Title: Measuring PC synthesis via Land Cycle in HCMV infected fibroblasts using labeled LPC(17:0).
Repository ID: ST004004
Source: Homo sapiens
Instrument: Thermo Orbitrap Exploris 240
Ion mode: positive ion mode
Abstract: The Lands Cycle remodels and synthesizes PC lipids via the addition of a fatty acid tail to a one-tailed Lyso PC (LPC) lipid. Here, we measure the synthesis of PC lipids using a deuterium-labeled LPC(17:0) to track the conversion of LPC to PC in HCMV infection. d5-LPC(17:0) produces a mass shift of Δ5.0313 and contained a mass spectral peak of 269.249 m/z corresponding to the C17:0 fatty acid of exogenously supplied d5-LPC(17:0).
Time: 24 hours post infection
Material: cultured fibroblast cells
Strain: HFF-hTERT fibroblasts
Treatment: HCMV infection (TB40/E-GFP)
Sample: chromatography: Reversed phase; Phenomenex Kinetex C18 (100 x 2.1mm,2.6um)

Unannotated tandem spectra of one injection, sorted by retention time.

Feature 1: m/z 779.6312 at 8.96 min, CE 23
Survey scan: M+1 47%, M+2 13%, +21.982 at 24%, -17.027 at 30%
779.6283 260
655.6177 29
184.0733 999

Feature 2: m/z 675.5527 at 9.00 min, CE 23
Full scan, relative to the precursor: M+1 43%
675.5525 999
262.2523 8

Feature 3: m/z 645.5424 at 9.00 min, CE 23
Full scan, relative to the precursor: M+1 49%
645.5415 999

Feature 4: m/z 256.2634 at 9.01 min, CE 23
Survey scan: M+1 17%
256.2632 999

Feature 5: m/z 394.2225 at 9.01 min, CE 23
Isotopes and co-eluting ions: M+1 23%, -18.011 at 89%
228.9707 999
228.9593 665
180.8417 578

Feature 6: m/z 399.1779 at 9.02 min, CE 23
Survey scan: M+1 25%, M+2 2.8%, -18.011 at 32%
399.1776 999
381.3561 6
228.9624 5
199.0727 5
134.1174 13
127.1119 7
116.1070 16
81.0699 6

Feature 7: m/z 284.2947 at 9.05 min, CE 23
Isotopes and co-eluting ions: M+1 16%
284.2946 999

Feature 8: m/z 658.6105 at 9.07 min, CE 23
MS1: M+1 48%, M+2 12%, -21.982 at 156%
658.6099 999

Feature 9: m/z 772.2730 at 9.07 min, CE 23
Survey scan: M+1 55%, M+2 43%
453.1846 36
406.2525 28
369.1219 275
355.0702 36
313.1126 48
309.2323 31
299.0619 114
295.1028 367
292.2073 30
281.0514 69
239.0946 306
228.9724 37
225.0430 110
221.0841 327
202.0893 63
184.0732 999
167.0563 34
149.0451 44
118.0742 32
101.9731 31

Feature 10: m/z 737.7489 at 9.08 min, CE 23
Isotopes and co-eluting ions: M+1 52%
319.3733 377
282.1248 395
228.9698 774
202.0894 721
184.0738 999

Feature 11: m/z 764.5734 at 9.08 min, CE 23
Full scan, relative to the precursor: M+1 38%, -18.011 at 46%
663.4526 204
607.3914 129
551.3292 43
500.3910 22
491.3740 25
467.3722 22
185.0775 20
184.0734 166
102.1277 999
85.1013 41

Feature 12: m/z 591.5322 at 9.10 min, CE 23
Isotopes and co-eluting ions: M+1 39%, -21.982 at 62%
591.5323 999
591.4604 348

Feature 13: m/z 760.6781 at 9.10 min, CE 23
760.6768 999
505.1053 20
431.0857 22
299.0617 37
281.0514 17
184.0734 819

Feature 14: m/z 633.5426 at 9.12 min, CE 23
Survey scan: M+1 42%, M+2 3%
633.5421 999

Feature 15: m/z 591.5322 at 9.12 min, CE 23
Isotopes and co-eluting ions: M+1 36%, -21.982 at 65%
591.5320 917
529.9118 529
448.8669 672
256.8912 568
253.2517 620
228.9716 617
228.9592 999
190.2153 435
152.0989 563
123.1168 584
106.0424 535
84.9979 596
71.0857 583
63.0477 479

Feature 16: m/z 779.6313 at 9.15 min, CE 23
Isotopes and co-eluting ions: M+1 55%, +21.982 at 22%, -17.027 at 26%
779.6286 276
184.0732 999

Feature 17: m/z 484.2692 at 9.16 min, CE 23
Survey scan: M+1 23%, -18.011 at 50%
484.2745 999
467.3574 125
399.1776 85
327.1992 61
290.7978 51
277.3101 49
232.2478 50
228.9697 81
173.0685 49
133.0860 70
94.0909 50

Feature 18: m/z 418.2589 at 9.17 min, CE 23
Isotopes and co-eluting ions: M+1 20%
324.0745 746
228.9705 999
166.0898 712
106.9858 693
91.9597 758
73.9192 743

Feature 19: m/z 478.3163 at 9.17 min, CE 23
367.5293 884
259.7040 733
229.0068 913
192.2731 873
170.3404 804
157.1169 745
132.6639 756
122.2687 999
95.7047 752
86.3749 852
83.4000 756
70.0252 781
66.5826 797

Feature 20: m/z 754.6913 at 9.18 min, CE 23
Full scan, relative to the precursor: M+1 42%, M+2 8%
726.1061 101
695.4609 184
375.8082 106
372.2376 92
365.3713 103
317.3214 87
304.1482 92
233.7763 90
232.2627 90
228.9676 123
184.0733 589
108.9115 89
102.1277 999
80.9484 113

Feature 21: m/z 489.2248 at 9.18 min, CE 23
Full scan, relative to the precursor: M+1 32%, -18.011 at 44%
489.2253 999
433.2499 37
418.9962 13
400.9836 14
377.1883 31
329.3575 10
315.9439 11
228.9642 21
111.8632 12
55.0340 10

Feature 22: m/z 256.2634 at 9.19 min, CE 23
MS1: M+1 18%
256.2631 999

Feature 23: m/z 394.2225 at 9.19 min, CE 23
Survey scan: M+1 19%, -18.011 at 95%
266.9434 848
252.2248 777
229.2068 879
228.9650 999
98.8578 727
75.8890 789

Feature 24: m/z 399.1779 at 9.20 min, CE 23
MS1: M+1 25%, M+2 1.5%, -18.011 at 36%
399.1776 999
381.3565 11
380.3521 8
228.9660 7
134.1176 19
116.1071 11
81.0699 6
57.0699 6

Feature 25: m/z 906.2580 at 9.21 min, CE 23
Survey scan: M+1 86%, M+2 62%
838.6885 35
837.6823 69
786.7631 22
778.6113 35
503.1086 52
489.0565 61
439.0519 23
430.0898 32
429.0886 970
415.0373 120
369.1233 39
359.0284 260
356.0709 25
355.0699 999
341.0175 122
299.0617 257
295.1034 114
281.0508 115
239.0948 200
225.0435 89
221.0844 299
184.0737 45
167.0558 25
149.0452 80
102.1279 36

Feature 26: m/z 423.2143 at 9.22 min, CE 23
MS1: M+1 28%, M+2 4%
423.2138 999
228.9596 11
202.0781 72
165.1244 10

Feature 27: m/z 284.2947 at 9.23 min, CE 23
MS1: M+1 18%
284.2944 999
202.0776 8

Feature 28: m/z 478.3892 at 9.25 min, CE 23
339.3984 140
286.9709 118
277.8658 136
210.9296 111
202.0781 999
169.0403 163
164.8759 131

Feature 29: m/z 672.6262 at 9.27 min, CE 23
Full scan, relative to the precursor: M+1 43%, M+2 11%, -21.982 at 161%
672.6251 999

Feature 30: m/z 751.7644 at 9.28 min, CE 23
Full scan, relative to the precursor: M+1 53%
664.4580 97
632.6359 120
520.7806 69
184.0733 999
116.8643 72
88.1123 300

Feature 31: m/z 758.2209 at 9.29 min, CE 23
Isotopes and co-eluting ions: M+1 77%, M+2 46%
758.2181 69
730.1610 56
727.1744 45
698.6226 140
697.6210 73
673.6279 155
672.6259 430
575.7130 49
503.1069 628
501.3396 56
429.0885 691
415.0364 550
359.0286 516
355.0702 457
341.0172 138
299.0819 77
299.0616 999
295.1030 107
281.0508 435
239.0952 217
228.9624 86
221.0849 150
207.0325 48
184.0734 857
149.0452 92
80.9481 48

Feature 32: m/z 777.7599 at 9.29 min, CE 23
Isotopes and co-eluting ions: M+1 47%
720.6021 52
709.1849 38
592.5418 90
339.6516 45
228.9688 67
186.0796 40
185.0771 72
184.0733 679
168.9619 32
102.1277 999
96.8828 38
86.0571 35
85.1012 49

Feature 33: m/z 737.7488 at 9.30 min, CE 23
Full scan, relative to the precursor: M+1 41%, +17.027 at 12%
664.4558 590
643.4498 479
539.8247 473
364.0463 597
234.0167 427
228.9648 999
184.0737 737
129.8827 497
107.1305 469

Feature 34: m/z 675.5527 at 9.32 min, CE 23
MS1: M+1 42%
675.5517 999
264.2685 34

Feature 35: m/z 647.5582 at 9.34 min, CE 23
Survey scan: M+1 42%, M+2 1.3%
647.5584 999

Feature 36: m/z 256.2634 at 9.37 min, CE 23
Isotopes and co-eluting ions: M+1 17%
256.2631 999

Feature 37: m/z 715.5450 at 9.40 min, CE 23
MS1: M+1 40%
715.5446 436
648.5618 40
647.5579 999
449.2060 20
429.2747 29
363.2875 103
228.9618 39
90.9769 46

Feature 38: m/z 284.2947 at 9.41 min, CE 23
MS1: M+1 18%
284.2944 999

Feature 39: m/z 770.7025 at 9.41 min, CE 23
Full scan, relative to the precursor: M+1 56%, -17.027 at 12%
711.5020 128
595.2191 114
363.6971 108
202.0894 215
193.9079 108
184.0737 606
146.9816 131
102.1277 999

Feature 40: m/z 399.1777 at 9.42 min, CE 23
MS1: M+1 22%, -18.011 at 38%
399.1774 999
381.3560 13
380.3515 7
134.1175 14
116.1072 13
57.0699 7
